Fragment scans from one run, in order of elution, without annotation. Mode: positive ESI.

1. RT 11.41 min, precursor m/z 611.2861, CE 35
449.267 : 100; 398.228 : 96; 397.220 : 47; 448.176 : 37; 578.252 : 33; 399.218 : 17; 450.370 : 16; 366.222 : 12; 437.170 : 12; 195.205 : 11; 369.228 : 10; 436.226 : 9; 579.301 : 7; 236.140 : 7; 368.148 : 6; 196.213 : 5; 365.247 : 5; 593.259 : 4; 592.415 : 4; 237.220 : 4; 435.232 : 3; 434.267 : 2; 367.188 : 2; 192.229 : 2; 561.398 : 2; 370.176 : 2; 224.260 : 2; 438.193 : 2; 381.289 : 2; 405.227 : 2; 349.205 : 2; 348.221 : 2; 175.211 : 2; 337.323 : 1; 594.207 : 1; 354.335 : 1

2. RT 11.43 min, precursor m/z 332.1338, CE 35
314.136 : 100; 170.148 : 9; 152.140 : 7; 136.082 : 2; 134.178 : 1

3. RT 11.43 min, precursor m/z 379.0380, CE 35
311.065 : 100; 310.008 : 47; 360.997 : 2

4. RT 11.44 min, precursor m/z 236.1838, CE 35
86.122 : 100; 166.167 : 26; 151.086 : 2; 180.184 : 2; 213.100 : 2; 218.119 : 2; 195.008 : 1

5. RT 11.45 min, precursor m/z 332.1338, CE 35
314.183 : 100; 170.075 : 9; 152.144 : 7; 136.158 : 2

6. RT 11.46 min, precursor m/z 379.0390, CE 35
311.022 : 100; 310.022 : 31; 360.965 : 2

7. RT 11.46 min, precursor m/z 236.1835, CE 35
86.094 : 100; 166.159 : 30; 218.104 : 3; 213.028 : 3; 151.127 : 2; 221.121 : 2; 190.107 : 1; 194.794 : 1; 227.164 : 1

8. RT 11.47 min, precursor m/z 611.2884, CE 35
398.270 : 100; 449.254 : 99; 448.274 : 50; 397.218 : 45; 578.267 : 32; 450.241 : 24; 399.224 : 24; 195.106 : 15; 579.332 : 14; 437.211 : 14; 369.194 : 11; 366.184 : 11; 436.284 : 9; 365.236 : 7; 368.166 : 6; 236.120 : 6; 593.300 : 5; 196.109 : 5; 367.278 : 4; 592.305 : 4; 237.221 : 3; 192.137 : 3; 336.134 : 3; 438.157 : 2; 174.216 : 2; 370.208 : 2; 337.180 : 2; 381.235 : 2; 405.251 : 2; 560.833 : 2; 434.295 : 2; 335.172 : 2; 225.187 : 2; 334.307 : 1; 354.378 : 1; 323.255 : 1

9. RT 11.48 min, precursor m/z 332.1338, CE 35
314.150 : 100; 152.101 : 8; 170.197 : 8; 228.210 : 2; 136.099 : 1

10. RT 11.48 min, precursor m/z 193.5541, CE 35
175.009 : 100; 177.033 : 57; 137.057 : 41; 149.145 : 29; 146.130 : 27; 152.025 : 23; 176.086 : 23; 147.079 : 22; 178.055 : 20; 165.149 : 16; 131.121 : 15; 161.121 : 12; 120.938 : 6; 117.030 : 5; 113.947 : 5; 150.170 : 4; 179.061 : 4; 184.185 : 4; 148.154 : 3; 153.005 : 3; 157.133 : 3; 129.026 : 3; 158.997 : 2; 99.038 : 1; 167.012 : 1; 158.113 : 1; 170.150 : 1

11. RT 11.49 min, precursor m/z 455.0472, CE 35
436.945 : 100; 349.136 : 17; 419.084 : 12; 393.118 : 7; 351.066 : 3; 319.057 : 3; 306.962 : 3; 321.110 : 2; 263.073 : 2; 391.153 : 2; 408.976 : 2; 303.072 : 2; 366.958 : 2; 323.144 : 1

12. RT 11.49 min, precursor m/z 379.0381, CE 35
310.990 : 100; 310.006 : 33; 361.056 : 1

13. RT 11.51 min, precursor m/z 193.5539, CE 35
174.995 : 100; 137.112 : 32; 176.964 : 32; 146.131 : 28; 149.077 : 21; 178.068 : 21; 161.026 : 15; 175.900 : 15; 165.045 : 14; 152.052 : 12; 131.038 : 10; 147.099 : 9; 121.130 : 7; 143.010 : 7; 133.136 : 6; 119.149 : 5; 150.059 : 4; 170.106 : 4; 179.067 : 4; 135.050 : 2; 125.091 : 2; 134.078 : 2; 153.012 : 2; 113.935 : 2; 191.008 : 1; 159.090 : 1; 95.117 : 1; 129.146 : 1; 157.139 : 1; 123.096 : 1

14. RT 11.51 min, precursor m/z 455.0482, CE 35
436.966 : 100; 349.065 : 16; 419.025 : 11; 393.057 : 8; 351.019 : 5; 318.959 : 3; 306.943 : 3; 321.011 : 2; 390.996 : 2; 262.949 : 2; 409.055 : 2; 366.902 : 2; 303.074 : 1; 323.042 : 1; 411.125 : 1

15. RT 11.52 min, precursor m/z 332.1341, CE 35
314.159 : 100; 228.176 : 24; 170.092 : 8; 152.154 : 7; 136.059 : 2

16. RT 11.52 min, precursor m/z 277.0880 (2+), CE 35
235.138 : 100; 217.043 : 49; 230.949 : 49; 189.014 : 47; 258.955 : 39; 187.048 : 35; 204.874 : 33; 211.045 : 28; 207.100 : 16; 175.091 : 15; 129.009 : 14; 213.257 : 11; 201.046 : 11; 259.947 : 11; 254.081 : 10; 249.016 : 10; 199.041 : 8; 241.106 : 7; 157.128 : 6; 120.889 : 6; 154.897 : 6; 159.196 : 6; 171.064 : 6; 235.908 : 5; 221.178 : 5; 177.284 : 5; 153.132 : 4; 143.128 : 4; 229.067 : 4; 183.057 : 4; 233.159 : 3; 243.246 : 3; 245.105 : 3; 93.368 : 3; 133.062 : 3; 222.871 : 3

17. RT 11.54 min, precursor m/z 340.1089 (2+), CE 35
235.939 : 100; 471.113 : 58; 316.867 : 34; 424.932 : 30; 163.033 : 22; 212.973 : 18; 145.098 : 11; 208.922 : 11; 470.491 : 6; 364.973 : 5; 296.046 : 5; 191.957 : 4; 294.146 : 3; 127.150 : 3; 169.115 : 2; 378.968 : 2; 469.062 : 1; 322.993 : 1; 322.058 : 1

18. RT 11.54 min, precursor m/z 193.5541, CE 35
175.082 : 100; 137.039 : 49; 176.946 : 37; 146.154 : 23; 178.019 : 23; 147.083 : 16; 161.064 : 15; 149.083 : 14; 152.011 : 13; 165.093 : 13; 175.999 : 12; 117.140 : 8; 121.037 : 8; 130.948 : 8; 150.960 : 6; 143.148 : 6; 105.075 : 5; 157.144 : 3; 158.068 : 3; 133.165 : 2; 140.915 : 2; 179.034 : 2; 119.074 : 2; 129.006 : 2; 184.094 : 2; 150.005 : 2; 98.037 : 1; 169.953 : 1; 84.904 : 1; 135.171 : 1; 164.151 : 1; 166.021 : 1; 114.010 : 1

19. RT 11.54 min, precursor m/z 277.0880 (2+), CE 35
235.318 : 100; 217.066 : 82; 189.055 : 63; 210.997 : 59; 231.005 : 52; 199.048 : 34; 259.118 : 28; 234.715 : 27; 187.215 : 25; 207.069 : 25; 248.974 : 17; 201.090 : 16; 155.166 : 16; 175.066 : 12; 129.108 : 11; 171.000 : 10; 233.036 : 9; 253.528 : 8; 229.271 : 7; 204.840 : 7; 185.129 : 7; 247.216 : 7; 254.165 : 7; 143.136 : 6; 159.071 : 6; 167.037 : 6; 240.511 : 6; 221.092 : 5; 140.983 : 4; 213.141 : 4; 239.089 : 4; 203.370 : 4; 145.103 : 4; 185.878 : 4; 157.058 : 3; 216.086 : 3

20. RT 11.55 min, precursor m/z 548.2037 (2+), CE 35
451.843 : 100; 529.121 : 96; 530.180 : 87; 503.786 : 70; 536.689 : 65; 445.784 : 64; 399.279 : 54; 459.293 : 45; 531.077 : 44; 463.505 : 43; 449.568 : 41; 490.923 : 39; 182.087 : 36; 615.854 : 35; 502.109 : 35; 691.626 : 34; 730.051 : 32; 361.897 : 31; 499.130 : 28; 458.264 : 27; 460.211 : 27; 583.530 : 26; 542.329 : 26; 414.039 : 26; 308.349 : 26; 736.932 : 24; 625.426 : 23; 421.142 : 20; 629.086 : 18; 513.924 : 16; 483.473 : 15; 535.115 : 15; 461.450 : 14; 533.231 : 13; 343.797 : 12; 165.548 : 12

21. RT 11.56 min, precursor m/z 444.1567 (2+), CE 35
339.900 : 100; 471.177 : 11; 235.791 : 8; 425.067 : 7; 316.825 : 6; 397.935 : 4; 295.992 : 4; 425.990 : 4; 282.144 : 3; 340.582 : 3; 163.032 : 3; 400.111 : 2; 190.268 : 2; 435.245 : 2; 298.310 : 2; 208.794 : 2; 308.049 : 2; 322.199 : 2; 312.075 : 2; 380.131 : 1; 365.003 : 1; 144.907 : 1; 353.989 : 1; 271.999 : 1; 213.174 : 1; 419.922 : 1; 382.374 : 1; 341.191 : 1; 268.058 : 1

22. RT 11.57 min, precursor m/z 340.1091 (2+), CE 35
236.006 : 100; 471.086 : 71; 316.953 : 37; 424.992 : 28; 162.994 : 21; 212.910 : 21; 145.127 : 11; 208.853 : 10; 296.102 : 5; 192.119 : 3; 379.077 : 3; 364.893 : 3; 127.141 : 3; 294.017 : 3; 169.119 : 1; 295.408 : 1

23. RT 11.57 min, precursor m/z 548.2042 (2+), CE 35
536.433 : 100; 502.184 : 37; 399.247 : 32; 520.799 : 31; 323.099 : 27; 529.703 : 24; 507.414 : 21; 474.024 : 20; 415.100 : 20; 503.798 : 17; 340.569 : 16; 404.847 : 14; 623.948 : 14; 175.091 : 13; 900.842 : 12; 458.201 : 12; 738.725 : 11; 526.249 : 10; 721.321 : 10; 541.951 : 10; 409.120 : 9; 435.553 : 9; 459.104 : 9; 501.314 : 9; 352.798 : 8; 520.167 : 8; 446.587 : 8; 454.005 : 8; 441.808 : 7; 244.261 : 7; 489.199 : 7; 361.856 : 7; 349.276 : 7; 471.373 : 7; 726.517 : 6; 740.004 : 6

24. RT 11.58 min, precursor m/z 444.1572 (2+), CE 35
339.886 : 100; 340.731 : 8; 235.904 : 6; 316.965 : 3; 471.171 : 3; 397.062 : 3; 400.296 : 2; 397.777 : 2; 293.964 : 2; 425.235 : 2; 295.911 : 2; 413.104 : 2; 429.121 : 2; 213.167 : 2; 315.089 : 1; 282.022 : 1; 338.004 : 1

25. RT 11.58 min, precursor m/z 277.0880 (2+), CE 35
217.012 : 100; 235.196 : 85; 188.995 : 50; 187.035 : 45; 211.015 : 40; 259.143 : 35; 231.007 : 31; 198.979 : 27; 175.113 : 19; 233.131 : 19; 205.024 : 18; 129.232 : 18; 171.178 : 16; 253.860 : 15; 200.994 : 13; 261.169 : 13; 155.131 : 12; 213.016 : 11; 250.956 : 7; 260.266 : 7; 207.024 : 7; 248.558 : 7; 157.111 : 6; 185.016 : 6; 249.234 : 6; 220.765 : 6; 225.063 : 6; 167.144 : 6; 203.318 : 5; 173.796 : 5; 209.199 : 4; 241.211 : 4; 153.107 : 4; 229.228 : 4; 190.012 : 3; 187.972 : 3

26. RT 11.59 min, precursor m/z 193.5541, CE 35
175.039 : 100; 136.978 : 53; 177.086 : 31; 146.098 : 24; 161.068 : 21; 149.118 : 17; 177.974 : 15; 121.126 : 13; 147.108 : 12; 176.166 : 11; 165.193 : 10; 131.062 : 8; 152.011 : 8; 179.080 : 5; 170.117 : 4; 105.049 : 4; 117.133 : 4; 143.048 : 4; 133.109 : 4; 151.177 : 3; 153.082 : 3; 157.045 : 2; 114.122 : 2; 165.970 : 2; 88.968 : 1; 91.033 : 1; 171.083 : 1; 159.175 : 1

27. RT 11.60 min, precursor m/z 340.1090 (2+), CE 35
235.882 : 100; 471.017 : 68; 316.924 : 37; 425.013 : 31; 163.055 : 25; 212.978 : 17; 208.865 : 12; 145.081 : 12; 296.071 : 6; 192.035 : 5; 294.116 : 4; 364.985 : 4; 127.123 : 3; 169.018 : 3; 378.885 : 2; 295.310 : 2; 352.938 : 1; 323.124 : 1; 469.038 : 1

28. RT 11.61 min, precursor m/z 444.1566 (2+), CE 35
339.829 : 100; 296.035 : 10; 400.110 : 9; 471.232 : 8; 236.072 : 7; 425.203 : 6; 398.010 : 6; 281.185 : 5; 314.793 : 4; 536.880 : 4; 338.393 : 4; 380.051 : 3; 307.979 : 3; 401.877 : 3; 215.172 : 3; 271.456 : 3; 371.826 : 3; 340.599 : 2; 413.148 : 2; 428.162 : 2; 426.320 : 2; 421.114 : 2; 397.094 : 2; 191.762 : 2; 317.235 : 2; 213.386 : 2; 364.945 : 2; 177.853 : 2; 293.955 : 2; 355.483 : 2; 603.314 : 2; 429.145 : 2; 234.200 : 2; 358.657 : 1; 394.954 : 1; 354.407 : 1

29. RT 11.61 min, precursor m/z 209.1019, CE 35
193.067 : 100; 191.080 : 83; 192.041 : 64; 163.042 : 7; 181.197 : 7; 177.178 : 6; 194.983 : 5; 153.110 : 4; 164.955 : 4; 167.125 : 4; 120.949 : 3; 109.110 : 3; 173.062 : 3; 168.106 : 2; 123.108 : 2; 150.186 : 2; 149.050 : 2; 139.159 : 2; 151.174 : 2; 140.145 : 1; 125.111 : 1; 166.177 : 1

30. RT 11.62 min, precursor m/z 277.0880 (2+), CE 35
235.198 : 100; 217.016 : 71; 259.096 : 47; 187.109 : 46; 189.099 : 41; 231.071 : 41; 205.034 : 41; 211.041 : 34; 199.066 : 32; 233.235 : 24; 253.950 : 17; 155.124 : 16; 248.764 : 15; 201.101 : 13; 175.087 : 11; 129.140 : 10; 261.155 : 8; 200.096 : 7; 241.197 : 7; 171.089 : 7; 207.172 : 6; 212.859 : 6; 152.939 : 6; 235.926 : 5; 250.908 : 5; 224.969 : 5; 114.200 : 5; 204.419 : 5; 143.173 : 4; 221.070 : 4; 185.179 : 4; 229.488 : 4; 119.189 : 4; 191.185 : 4; 151.337 : 3; 161.199 : 3

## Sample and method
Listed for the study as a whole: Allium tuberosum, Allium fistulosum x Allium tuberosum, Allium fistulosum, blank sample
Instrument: LTQ-FT (Thermo Fisher Scientific)
Run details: cultivar: Kinumidori; organism: Allium tuberosum; tissue: leaf
Data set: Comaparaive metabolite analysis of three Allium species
